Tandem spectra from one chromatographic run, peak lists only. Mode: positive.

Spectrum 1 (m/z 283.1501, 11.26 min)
major [> 50 %]: 283.150. moderate [15–50 %]: 87.041 97.064 98.059 98.976 123.115 126.057 143.091 188.088 195.135 209.077. minor [≤ 15 %]: 69.067 81.069 88.970 131.005 160.037 179.099 195.034 195.099 202.110 207.104 213.039.

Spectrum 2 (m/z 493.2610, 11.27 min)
major [> 50 %]: 493.261. moderate [15–50 %]: 435.219. minor [≤ 15 %]: 82.067 109.979 127.049 261.141 293.096 305.157 307.145 366.420 384.731 419.757 423.717 426.052 435.487 436.222 437.229 456.899 475.250 475.489 475.821 477.919.

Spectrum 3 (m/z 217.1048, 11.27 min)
major [> 50 %]: 69.033 74.057 75.044 113.096 130.048 131.082 141.080 217.105. moderate [15–50 %]: 114.967 135.868 136.930 138.091 139.032 146.072. minor [≤ 15 %]: 75.075 84.976 114.982 130.094 133.135 137.051 176.208 179.194.

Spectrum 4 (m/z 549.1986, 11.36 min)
major [> 50 %]: 197.089 549.197. moderate [15–50 %]: 471.219. minor [≤ 15 %]: 80.947 89.057 104.040 133.062 193.116 198.211 215.086 253.134 331.110 375.101 394.927 400.196 434.148 466.060 481.261 482.265 484.095 491.675 517.286.

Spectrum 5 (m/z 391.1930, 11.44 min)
major [> 50 %]: 391.194. minor [≤ 15 %]: 72.080 81.068 123.113 127.073 129.069 140.993 180.103 200.090 202.105 202.891 208.967 212.828 213.104 218.041 234.986 237.081 250.062 291.112 331.159 332.172 387.218.

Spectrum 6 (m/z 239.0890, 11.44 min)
major [> 50 %]: 84.080 239.086. moderate [15–50 %]: 72.050 101.071 114.063 120.010 122.025 123.118 124.113 137.055 149.008 168.101 180.054 211.063 228.122. minor [≤ 15 %]: 90.109 112.046 120.028 127.128 175.059 181.052 194.092.

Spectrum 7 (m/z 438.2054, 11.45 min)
major [> 50 %]: 220.097. moderate [15–50 %]: 102.091 104.106 139.012 279.169 280.171 438.211. minor [≤ 15 %]: 73.027 86.097 89.057 123.042 160.042 221.098 231.086 286.188 288.016 301.156 355.416 387.229 389.014 394.208 397.032.

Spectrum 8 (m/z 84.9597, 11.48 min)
major [> 50 %]: 68.942. moderate [15–50 %]: 61.929. minor [≤ 15 %]: 68.979 73.048.

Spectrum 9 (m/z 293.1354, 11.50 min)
major [> 50 %]: 293.135. moderate [15–50 %]: 84.961 125.019 145.043 154.963 181.096 191.103 202.105 206.056 217.859 233.077 249.152. minor [≤ 15 %]: 70.064 80.945 123.078 124.119 135.083 140.959 153.021 154.084 220.859 225.145.

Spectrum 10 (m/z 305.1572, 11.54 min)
major [> 50 %]: 305.155. moderate [15–50 %]: 99.044 155.069 233.067 249.106. minor [≤ 15 %]: 80.947 82.979 86.059 87.957 90.973 136.918 140.961 140.971 178.070 178.868 181.082 227.106 230.914 259.088 263.123 270.887 277.095.

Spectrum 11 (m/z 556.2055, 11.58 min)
major [> 50 %]: 367.173. moderate [15–50 %]: 368.176. minor [≤ 15 %]: 73.046 80.948 84.042 101.072 116.069 155.085 157.098 175.106 176.067 176.109 194.080 231.099 263.120 298.201 367.264 368.789 387.093 423.215 449.233 450.234.

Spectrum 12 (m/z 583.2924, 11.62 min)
major [> 50 %]: 583.293. minor [≤ 15 %]: 123.116 133.065 134.079 188.070 188.104 231.084 349.185 363.209 400.824 407.179 414.163 437.234 470.765 495.239 515.971 525.288 526.289 527.282 539.256 563.233 569.167.

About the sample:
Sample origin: Homo sapiens
Mass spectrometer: 6540 Q-TOF LC/MS
Treatment: IL-12/IL-18 plus anti-CD3/CD28
Time: 16 h
Material: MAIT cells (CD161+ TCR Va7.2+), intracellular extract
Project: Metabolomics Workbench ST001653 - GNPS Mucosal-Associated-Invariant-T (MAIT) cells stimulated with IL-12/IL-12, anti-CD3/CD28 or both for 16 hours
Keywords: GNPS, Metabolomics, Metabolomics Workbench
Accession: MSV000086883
